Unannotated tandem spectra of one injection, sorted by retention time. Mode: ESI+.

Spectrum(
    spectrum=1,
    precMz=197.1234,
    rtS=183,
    mz_array=[81.071, 113.030, 113.038, 119.052, 152.935, 155.077, 155.097, 180.079, 197.126],
    intensity_array=[75, 150, 233, 150, 233, 150, 233, 150, 999]
)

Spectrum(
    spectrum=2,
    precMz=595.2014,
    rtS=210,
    mz_array=[58.888, 59.063, 578.484, 595.197, 595.204],
    intensity_array=[38, 272, 77, 758, 999]
)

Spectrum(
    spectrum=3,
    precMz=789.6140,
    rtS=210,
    mz_array=[176.102, 384.225, 667.870, 685.748, 685.859, 686.666, 710.795, 727.889, 728.091, 729.831, 789.617],
    intensity_array=[75, 75, 75, 75, 75, 75, 75, 75, 75, 75, 999]
)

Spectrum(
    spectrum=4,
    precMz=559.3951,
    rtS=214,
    mz_array=[59.060, 59.068, 435.872, 453.895, 471.945, 559.389, 559.400],
    intensity_array=[78, 78, 39, 39, 39, 721, 999]
)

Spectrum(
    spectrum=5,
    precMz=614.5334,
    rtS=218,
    mz_array=[281.247, 317.265, 317.272, 317.277, 597.511, 614.525, 614.539],
    intensity_array=[503, 999, 783, 713, 573, 643, 713]
)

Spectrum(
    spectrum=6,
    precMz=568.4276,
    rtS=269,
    mz_array=[476.356, 476.378, 533.435, 551.440, 551.447, 551.464, 568.421, 568.431],
    intensity_array=[102, 168, 102, 135, 102, 204, 894, 999]
)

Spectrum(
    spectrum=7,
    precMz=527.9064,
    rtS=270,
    mz_array=[85.106, 519.379, 519.389, 519.405, 519.891, 527.905],
    intensity_array=[54, 168, 223, 277, 109, 999]
)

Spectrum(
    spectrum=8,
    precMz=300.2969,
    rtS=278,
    mz_array=[177.110, 282.208, 283.167, 283.174, 283.179, 283.186, 283.222, 300.295],
    intensity_array=[98, 98, 500, 999, 602, 299, 49, 98]
)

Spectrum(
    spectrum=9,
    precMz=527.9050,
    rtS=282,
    mz_array=[384.734, 393.244, 518.887, 519.376, 519.383, 519.389, 519.399, 519.901, 527.905],
    intensity_array=[44, 44, 44, 68, 112, 180, 134, 44, 999]
)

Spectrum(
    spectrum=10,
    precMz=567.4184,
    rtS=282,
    mz_array=[469.355, 475.349, 509.101, 511.354, 515.378, 519.914, 522.940, 523.180, 523.267, 523.943, 549.392, 549.406, 549.416, 549.429, 567.411, 567.418],
    intensity_array=[131, 131, 65, 65, 65, 65, 65, 65, 65, 65, 464, 268, 268, 202, 934, 999]
)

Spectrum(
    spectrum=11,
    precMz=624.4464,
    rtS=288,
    mz_array=[147.063, 431.374, 431.385, 431.391, 431.406, 607.200, 607.422, 624.443],
    intensity_array=[81, 252, 333, 333, 252, 162, 162, 999]
)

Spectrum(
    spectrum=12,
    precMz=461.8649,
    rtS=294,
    mz_array=[341.015, 429.082, 445.103, 445.115, 445.133, 453.347, 461.858, 461.870],
    intensity_array=[123, 435, 251, 999, 754, 313, 251, 251]
)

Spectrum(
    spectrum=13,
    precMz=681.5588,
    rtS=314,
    mz_array=[681.318, 681.359, 681.473, 681.488, 681.495, 681.506, 681.514, 681.525, 681.532, 681.539, 681.547, 681.554, 681.573, 681.971, 681.993, 682.008],
    intensity_array=[84, 84, 299, 560, 523, 999, 565, 257, 308, 215, 257, 430, 215, 173, 299, 215]
)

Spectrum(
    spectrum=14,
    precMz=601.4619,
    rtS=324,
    mz_array=[161.138, 601.458, 601.468],
    intensity_array=[46, 999, 715]
)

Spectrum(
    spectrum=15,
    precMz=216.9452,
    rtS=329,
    mz_array=[69.071, 98.976, 111.046, 129.126, 158.005, 158.008, 158.013],
    intensity_array=[162, 252, 252, 162, 414, 577, 999]
)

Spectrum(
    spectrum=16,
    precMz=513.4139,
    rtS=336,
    mz_array=[155.082, 204.134, 451.902, 453.179, 453.288, 453.877, 455.272, 455.356, 469.858, 472.836, 504.858, 513.408, 513.415],
    intensity_array=[54, 54, 54, 109, 54, 54, 54, 54, 54, 54, 109, 999, 722]
)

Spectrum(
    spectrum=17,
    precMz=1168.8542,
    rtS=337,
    mz_array=[252.719, 984.784, 1077.496, 1097.971, 1106.842, 1107.077, 1107.364, 1107.782, 1168.846, 1168.861],
    intensity_array=[48, 48, 48, 48, 48, 48, 48, 48, 650, 999]
)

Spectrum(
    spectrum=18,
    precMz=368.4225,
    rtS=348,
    mz_array=[59.063, 89.119, 368.427],
    intensity_array=[61, 123, 999]
)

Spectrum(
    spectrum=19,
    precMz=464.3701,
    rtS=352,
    mz_array=[74.097, 343.020, 447.115, 447.121, 447.387, 447.396, 447.402, 447.414, 464.376],
    intensity_array=[223, 168, 331, 331, 445, 500, 999, 722, 223]
)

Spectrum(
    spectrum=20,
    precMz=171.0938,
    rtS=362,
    mz_array=[66.055, 72.046, 89.071, 92.049, 171.097],
    intensity_array=[109, 217, 337, 217, 999]
)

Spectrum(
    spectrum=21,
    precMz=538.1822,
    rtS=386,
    mz_array=[149.070, 281.044, 281.072, 283.056, 505.105, 505.115, 521.126, 521.139, 521.146, 525.888, 536.494],
    intensity_array=[244, 487, 487, 999, 755, 999, 755, 755, 755, 244, 244]
)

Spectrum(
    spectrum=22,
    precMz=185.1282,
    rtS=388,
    mz_array=[58.075, 84.079, 126.092, 167.971, 170.093, 170.108, 185.125],
    intensity_array=[141, 281, 281, 281, 281, 281, 999]
)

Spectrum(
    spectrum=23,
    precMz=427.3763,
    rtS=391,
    mz_array=[59.061, 185.115, 185.119, 203.126, 297.237, 315.243, 315.250, 427.375],
    intensity_array=[54, 445, 608, 168, 109, 109, 223, 999]
)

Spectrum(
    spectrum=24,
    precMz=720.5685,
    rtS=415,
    mz_array=[184.073, 720.565, 720.573],
    intensity_array=[113, 999, 691]
)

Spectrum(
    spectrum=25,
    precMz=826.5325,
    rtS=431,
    mz_array=[205.105, 520.014, 705.887, 722.337, 722.375, 722.827, 722.914, 729.288, 730.501, 744.375, 744.499, 767.472, 826.528, 826.536],
    intensity_array=[41, 41, 41, 41, 41, 41, 41, 41, 41, 41, 41, 126, 999, 624]
)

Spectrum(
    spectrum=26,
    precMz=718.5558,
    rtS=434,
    mz_array=[184.072, 297.230, 570.906, 571.001, 571.832, 589.405, 594.910, 598.202, 598.769, 604.407, 656.858, 718.552, 718.560],
    intensity_array=[37, 74, 37, 37, 37, 37, 37, 37, 37, 37, 74, 999, 691]
)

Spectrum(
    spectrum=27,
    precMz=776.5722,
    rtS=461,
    mz_array=[184.073, 776.564, 776.576],
    intensity_array=[69, 999, 847]
)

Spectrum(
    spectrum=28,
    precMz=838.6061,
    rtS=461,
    mz_array=[780.519, 780.534, 780.542, 780.550, 780.570, 780.578, 838.607, 838.615],
    intensity_array=[233, 533, 616, 841, 533, 533, 999, 924]
)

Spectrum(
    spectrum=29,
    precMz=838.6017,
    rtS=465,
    mz_array=[780.515, 780.535, 780.551, 780.559, 780.574, 780.582, 831.585, 836.004, 838.600, 838.612],
    intensity_array=[275, 383, 993, 605, 329, 221, 108, 54, 999, 772]
)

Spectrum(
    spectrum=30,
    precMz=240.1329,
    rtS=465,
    mz_array=[127.086, 180.975, 195.118, 198.085, 222.167, 223.116, 223.145, 240.133],
    intensity_array=[201, 98, 98, 98, 49, 49, 49, 999]
)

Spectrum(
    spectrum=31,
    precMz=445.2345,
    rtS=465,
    mz_array=[59.061, 59.065, 341.021, 400.976, 428.386, 429.082, 445.235, 445.241],
    intensity_array=[178, 115, 178, 115, 178, 235, 999, 936]
)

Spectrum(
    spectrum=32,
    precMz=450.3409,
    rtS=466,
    mz_array=[59.064, 60.064, 60.085, 60.986, 141.128, 345.946, 367.240, 450.339, 450.345],
    intensity_array=[235, 77, 39, 39, 39, 39, 39, 999, 799]
)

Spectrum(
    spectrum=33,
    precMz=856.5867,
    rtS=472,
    mz_array=[156.062, 856.589],
    intensity_array=[18, 999]
)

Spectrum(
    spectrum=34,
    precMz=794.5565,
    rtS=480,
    mz_array=[310.323, 757.522, 757.553, 794.560],
    intensity_array=[81, 81, 165, 999]
)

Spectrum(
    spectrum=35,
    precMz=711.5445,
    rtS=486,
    mz_array=[59.060, 652.449, 659.654, 659.897, 667.841, 680.239, 711.538, 711.545, 711.553],
    intensity_array=[44, 88, 44, 44, 44, 44, 863, 723, 999]
)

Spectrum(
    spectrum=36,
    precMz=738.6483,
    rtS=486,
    mz_array=[86.097, 597.481, 720.627, 738.644, 738.659],
    intensity_array=[54, 109, 109, 999, 722]
)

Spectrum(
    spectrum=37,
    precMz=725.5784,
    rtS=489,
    mz_array=[725.230, 725.394, 725.432, 725.497, 725.516, 725.531, 725.542, 725.550, 725.562, 725.573, 725.592, 725.600, 725.607, 725.619, 726.011, 726.030],
    intensity_array=[109, 109, 163, 217, 282, 500, 608, 500, 999, 999, 836, 717, 337, 391, 163, 163]
)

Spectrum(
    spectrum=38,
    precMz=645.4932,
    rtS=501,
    mz_array=[59.061, 59.081, 60.066, 223.156, 247.922, 381.833, 628.531, 636.768, 643.475, 645.487, 645.494],
    intensity_array=[109, 54, 54, 54, 54, 54, 54, 54, 54, 945, 999]
)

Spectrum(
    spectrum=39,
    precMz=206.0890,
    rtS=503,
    mz_array=[57.088, 94.039, 146.920, 146.927, 147.077, 149.020, 149.023, 149.027, 149.030, 149.034, 150.027, 206.085],
    intensity_array=[44, 44, 226, 89, 44, 182, 226, 271, 182, 89, 999, 182]
)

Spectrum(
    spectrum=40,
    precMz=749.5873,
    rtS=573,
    mz_array=[184.073, 608.530, 718.627, 740.551, 742.513, 742.556, 749.587],
    intensity_array=[56, 56, 56, 56, 56, 56, 999]
)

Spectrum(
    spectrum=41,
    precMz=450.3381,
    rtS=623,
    mz_array=[58.888, 59.059, 59.064, 60.055, 60.076, 168.077, 221.118, 227.208, 265.110, 316.941, 321.198, 361.996, 364.951, 450.332, 450.338],
    intensity_array=[49, 152, 401, 49, 49, 49, 49, 49, 49, 49, 49, 49, 49, 852, 999]
)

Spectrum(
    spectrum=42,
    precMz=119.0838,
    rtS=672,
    mz_array=[58.072, 59.055, 60.045, 60.083, 62.926, 75.067, 87.100, 91.050, 91.054, 91.058, 91.076, 94.117, 101.950, 102.122, 102.131, 103.054, 119.083, 119.086],
    intensity_array=[54, 54, 54, 54, 54, 54, 54, 109, 277, 223, 54, 54, 54, 54, 54, 54, 331, 999]
)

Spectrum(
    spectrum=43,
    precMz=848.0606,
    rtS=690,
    mz_array=[789.600, 789.616, 789.623, 790.596, 848.052, 848.060, 848.073],
    intensity_array=[535, 601, 731, 398, 868, 803, 999]
)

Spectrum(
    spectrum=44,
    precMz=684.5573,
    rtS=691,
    mz_array=[339.286, 684.557, 684.564],
    intensity_array=[130, 999, 865]
)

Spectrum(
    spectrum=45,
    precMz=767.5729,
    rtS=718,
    mz_array=[562.481, 765.191, 767.562, 767.570, 767.577],
    intensity_array=[54, 167, 902, 908, 999]
)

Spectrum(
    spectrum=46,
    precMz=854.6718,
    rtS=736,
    mz_array=[796.601, 796.617, 796.633, 796.661, 854.671, 854.684],
    intensity_array=[458, 490, 427, 193, 999, 563]
)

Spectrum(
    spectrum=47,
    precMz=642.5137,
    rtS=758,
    mz_array=[88.111, 340.288, 369.360, 414.125, 415.345, 437.960, 444.329, 449.804, 517.102, 580.272, 582.296, 583.206, 598.354, 598.786, 640.528, 642.507, 642.521],
    intensity_array=[38, 38, 38, 38, 38, 38, 38, 38, 38, 38, 38, 38, 38, 38, 77, 838, 999]
)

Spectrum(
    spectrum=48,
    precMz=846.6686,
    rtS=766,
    mz_array=[788.583, 788.603, 788.619, 788.631, 788.647, 789.587, 846.674],
    intensity_array=[396, 726, 798, 596, 460, 130, 999]
)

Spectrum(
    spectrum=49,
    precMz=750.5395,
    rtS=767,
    mz_array=[461.291, 692.523, 698.250, 706.870, 706.915, 707.464, 718.518, 719.435, 750.536, 750.544],
    intensity_array=[34, 34, 34, 34, 34, 34, 34, 34, 610, 999]
)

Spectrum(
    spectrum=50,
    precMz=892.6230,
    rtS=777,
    mz_array=[104.108, 807.662, 892.626],
    intensity_array=[96, 192, 999]
)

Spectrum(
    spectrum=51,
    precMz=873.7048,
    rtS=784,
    mz_array=[815.604, 815.620, 815.645, 873.695, 873.708, 873.716],
    intensity_array=[165, 324, 489, 999, 962, 611]
)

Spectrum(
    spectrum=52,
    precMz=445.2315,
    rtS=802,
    mz_array=[59.063, 185.115, 340.994, 341.015, 428.377, 429.076, 445.231],
    intensity_array=[261, 102, 102, 159, 102, 102, 999]
)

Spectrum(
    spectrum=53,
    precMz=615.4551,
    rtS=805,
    mz_array=[59.060, 606.949, 615.451, 615.458],
    intensity_array=[42, 85, 476, 999]
)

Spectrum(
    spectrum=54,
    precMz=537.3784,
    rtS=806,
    mz_array=[282.054, 504.096, 520.147, 537.372, 537.385],
    intensity_array=[100, 100, 196, 610, 999]
)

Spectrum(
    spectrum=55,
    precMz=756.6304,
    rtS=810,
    mz_array=[264.278, 576.586, 738.593, 738.604, 738.616, 738.628, 738.643, 756.622, 756.630, 756.642],
    intensity_array=[60, 120, 187, 367, 427, 494, 307, 999, 813, 867]
)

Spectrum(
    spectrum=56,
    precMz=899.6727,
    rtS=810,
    mz_array=[709.748, 786.681, 787.386, 799.621, 799.669, 811.776, 831.275, 838.378, 838.783, 841.687, 899.675],
    intensity_array=[75, 75, 75, 75, 75, 75, 75, 75, 75, 149, 999]
)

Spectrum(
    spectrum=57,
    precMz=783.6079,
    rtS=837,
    mz_array=[140.067, 642.582, 752.701, 783.600, 783.608, 783.616],
    intensity_array=[44, 136, 88, 594, 999, 638]
)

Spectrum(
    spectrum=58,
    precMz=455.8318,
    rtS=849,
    mz_array=[59.061, 426.280, 426.306, 426.315, 426.321, 426.326, 426.335, 426.808, 426.814, 426.828, 455.826, 455.832],
    intensity_array=[54, 109, 386, 999, 945, 722, 500, 109, 223, 223, 331, 777]
)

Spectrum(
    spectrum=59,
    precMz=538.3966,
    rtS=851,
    mz_array=[223.072, 505.102, 521.123, 521.139, 529.608, 538.393, 538.403],
    intensity_array=[178, 277, 366, 455, 187, 999, 999]
)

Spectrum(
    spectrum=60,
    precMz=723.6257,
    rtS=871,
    mz_array=[59.062, 59.066, 706.517, 723.625, 723.632],
    intensity_array=[213, 138, 138, 785, 999]
)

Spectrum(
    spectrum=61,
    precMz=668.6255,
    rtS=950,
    mz_array=[243.207, 369.336, 369.344, 369.349, 369.366, 371.364, 668.617, 668.628, 668.635],
    intensity_array=[53, 290, 524, 999, 287, 51, 607, 768, 529]
)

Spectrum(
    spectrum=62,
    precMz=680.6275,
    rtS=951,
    mz_array=[595.769, 663.444, 680.618, 680.633],
    intensity_array=[92, 92, 957, 999]
)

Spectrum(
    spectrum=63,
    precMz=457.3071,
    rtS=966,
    mz_array=[59.062, 173.033, 440.255, 440.273, 457.309],
    intensity_array=[93, 93, 93, 145, 999]
)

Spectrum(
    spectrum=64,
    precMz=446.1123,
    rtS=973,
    mz_array=[59.060, 59.070, 342.011, 405.226, 430.081, 446.112],
    intensity_array=[999, 644, 644, 644, 644, 644]
)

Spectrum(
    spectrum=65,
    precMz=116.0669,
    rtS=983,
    mz_array=[72.080, 72.086, 74.098],
    intensity_array=[41, 39, 999]
)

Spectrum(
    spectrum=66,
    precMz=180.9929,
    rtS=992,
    mz_array=[122.967, 122.972, 122.978, 139.995, 140.000, 163.967, 163.994, 163.999, 180.992, 180.996],
    intensity_array=[366, 263, 211, 474, 422, 160, 211, 211, 525, 999]
)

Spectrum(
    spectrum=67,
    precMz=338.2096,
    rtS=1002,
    mz_array=[59.063, 59.075, 60.065, 60.070, 205.082, 303.302, 338.211],
    intensity_array=[668, 109, 109, 168, 109, 109, 999]
)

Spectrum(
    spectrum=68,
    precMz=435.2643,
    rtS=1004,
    mz_array=[161.999, 179.020, 179.026, 377.109, 377.197, 435.262],
    intensity_array=[93, 238, 145, 93, 93, 999]
)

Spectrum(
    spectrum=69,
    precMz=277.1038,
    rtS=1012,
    mz_array=[57.082, 158.013, 218.994, 218.998, 259.167, 277.102, 277.106],
    intensity_array=[29, 57, 117, 175, 57, 616, 999]
)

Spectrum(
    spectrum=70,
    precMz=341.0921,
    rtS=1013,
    mz_array=[59.061, 59.068, 179.026, 187.032, 239.087, 283.074, 341.096],
    intensity_array=[48, 74, 48, 48, 48, 48, 999]
)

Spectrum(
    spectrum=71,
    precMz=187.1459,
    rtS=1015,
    mz_array=[104.992, 105.025, 127.957, 145.094, 169.962, 169.967, 169.973],
    intensity_array=[333, 162, 495, 577, 999, 828, 495]
)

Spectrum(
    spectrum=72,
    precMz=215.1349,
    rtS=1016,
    mz_array=[59.062, 59.068, 59.072, 156.947, 157.027, 173.087, 173.128, 215.135],
    intensity_array=[835, 671, 327, 508, 327, 671, 508, 999]
)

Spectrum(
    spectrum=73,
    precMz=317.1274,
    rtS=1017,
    mz_array=[256.963, 257.083, 300.282],
    intensity_array=[999, 999, 999]
)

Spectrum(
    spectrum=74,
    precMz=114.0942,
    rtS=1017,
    mz_array=[55.027, 55.064, 56.054, 69.074, 69.084, 70.074, 72.052, 72.086, 77.038, 77.047, 79.055, 85.943, 99.103, 114.092, 114.096],
    intensity_array=[47, 47, 47, 145, 47, 47, 47, 93, 47, 47, 93, 47, 47, 999, 285]
)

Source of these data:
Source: Homo sapiens
Preparation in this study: Plasma lipid extraction; UPLC (ACQUITY H-Class) coupled to TripleTOF 5600 mass spectrometer.
Clinical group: healthy control
Material: plasma
Data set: Comparable plasma lipid changes in patients with high-grade cervical intraepithelial neoplasia and patients with cervical cancer
Accession: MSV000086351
